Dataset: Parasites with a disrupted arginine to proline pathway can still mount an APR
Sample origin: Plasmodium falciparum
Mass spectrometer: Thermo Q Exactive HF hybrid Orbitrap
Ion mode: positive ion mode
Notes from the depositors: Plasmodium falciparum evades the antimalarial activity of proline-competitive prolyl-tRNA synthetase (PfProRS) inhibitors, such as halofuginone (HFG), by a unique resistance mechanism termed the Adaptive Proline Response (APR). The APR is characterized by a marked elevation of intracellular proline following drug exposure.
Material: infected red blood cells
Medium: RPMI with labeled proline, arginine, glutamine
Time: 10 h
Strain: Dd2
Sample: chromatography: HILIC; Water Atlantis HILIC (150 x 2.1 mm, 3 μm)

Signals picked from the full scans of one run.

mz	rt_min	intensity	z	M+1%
186.222	7.19	4.7e6	-	-
214.089	7.21	1.7e7	-	-
132.102	7.22	3.1e7	1	0
757.620	7.22	4.9e6	1	43
132.102	7.22	1.9e7	1	0
74.096	7.24	4.2e6	1	5
214.089	7.25	1.8e7	-	-
150.058	7.25	1.5e7	-	-
150.058	7.26	1.7e7	1	5
86.096	7.26	1.1e7	-	-
186.222	7.26	5.7e6	-	-
74.096	7.26	4.4e6	-	-
150.058	7.28	1.3e7	-	-
732.608	7.28	7.7e6	-	-
86.096	7.29	2.4e7	-	-
731.605	7.29	1.7e7	-	-
133.105	7.29	4.9e6	1	3
729.589	7.29	1.1e7	1	44
132.102	7.30	8.1e7	1	7
86.096	7.30	3.2e7	1	0
132.102	7.31	8.5e7	1	7
86.096	7.31	3.2e7	1	5
184.073	7.32	4.4e6	-	-
214.089	7.35	1.6e7	-	-
184.073	7.35	8.2e6	1	6
78.173	7.35	5.1e6	-	-
703.573	7.36	1.9e8	1	44
78.174	7.36	5.7e6	-	-
86.096	7.36	5.8e6	-	-
214.089	7.37	2.1e7	-	-
701.558	7.38	1.6e7	1	45
689.558	7.39	6.6e6	1	39
247.144	7.39	1.3e7	1	16
725.555	7.40	1.5e7	1	42
186.221	7.40	4.8e6	-	-
132.102	7.40	4.7e6	-	-
90.976	7.40	4.7e6	-	-
90.976	7.41	1.0e7	-	-
90.976	7.41	1.5e7	-	-
90.976	7.43	5.4e7	-	-
269.125	7.43	7.9e6	1	16
226.951	7.43	2.5e8	1	4
90.976	7.44	8.1e7	-	-
697.524	7.44	4.6e6	1	40
158.964	7.44	6.3e7	-	-
90.977	7.45	1.0e8	-	-
90.976	7.46	1.1e8	1	0
214.089	7.46	7.2e6	1	11
702.862	7.48	1.6e7	-	-
227.954	7.48	1.3e7	-	-
770.849	7.48	1.3e7	-	-
90.977	7.49	1.1e8	1	1
634.875	7.50	1.9e7	1	10
226.951	7.50	3.9e8	1	0
90.976	7.50	1.1e8	1	0
158.964	7.50	8.4e7	-	-
430.913	7.50	7.3e7	1	7
362.925	7.50	7.1e7	-	-
498.900	7.50	4.0e7	-	-
294.938	7.50	2.8e7	-	-
566.888	7.50	2.7e7	-	-
90.976	7.52	1.1e8	1	0
214.089	7.52	1.2e7	-	-
214.089	7.54	1.3e7	-	-
90.977	7.56	6.5e7	-	-
90.977	7.58	6.1e7	-	-
90.977	7.59	4.1e7	-	-
214.089	7.60	1.8e7	-	-
90.977	7.60	3.8e7	-	-
118.086	7.61	5.2e6	-	-
162.050	7.61	4.7e6	-	-
226.951	7.63	9.3e7	1	3
162.050	7.63	5.3e6	1	6
118.086	7.63	6.1e6	1	6
170.100	7.63	5.5e6	1	5
126.137	7.64	8.7e6	1	6
186.222	7.64	6.7e6	-	-
214.089	7.66	1.9e7	-	-
90.977	7.68	2.5e7	1	0
104.107	7.69	8.1e6	-	-
90.977	7.71	2.4e7	-	-
104.107	7.71	1.0e7	1	6
186.221	7.73	8.2e6	1	11
74.096	7.73	4.1e6	1	5
214.089	7.73	1.6e7	-	-
164.930	7.73	5.4e6	-	-
142.948	7.73	4.4e6	-	-
242.925	7.75	1.7e7	1	4
180.904	7.75	4.1e6	-	-
258.899	7.76	1.5e7	1	4
196.878	7.76	4.5e6	-	-
426.821	7.77	4.7e6	1	6
124.923	7.78	1.7e7	-	-
274.873	7.78	4.0e7	1	3
190.912	7.78	1.3e7	-	-
212.852	7.78	9.1e6	-	-
122.925	7.79	1.4e8	1	1
290.846	7.79	7.8e7	1	3
206.886	7.79	5.8e7	1	2
458.769	7.79	1.2e7	-	-
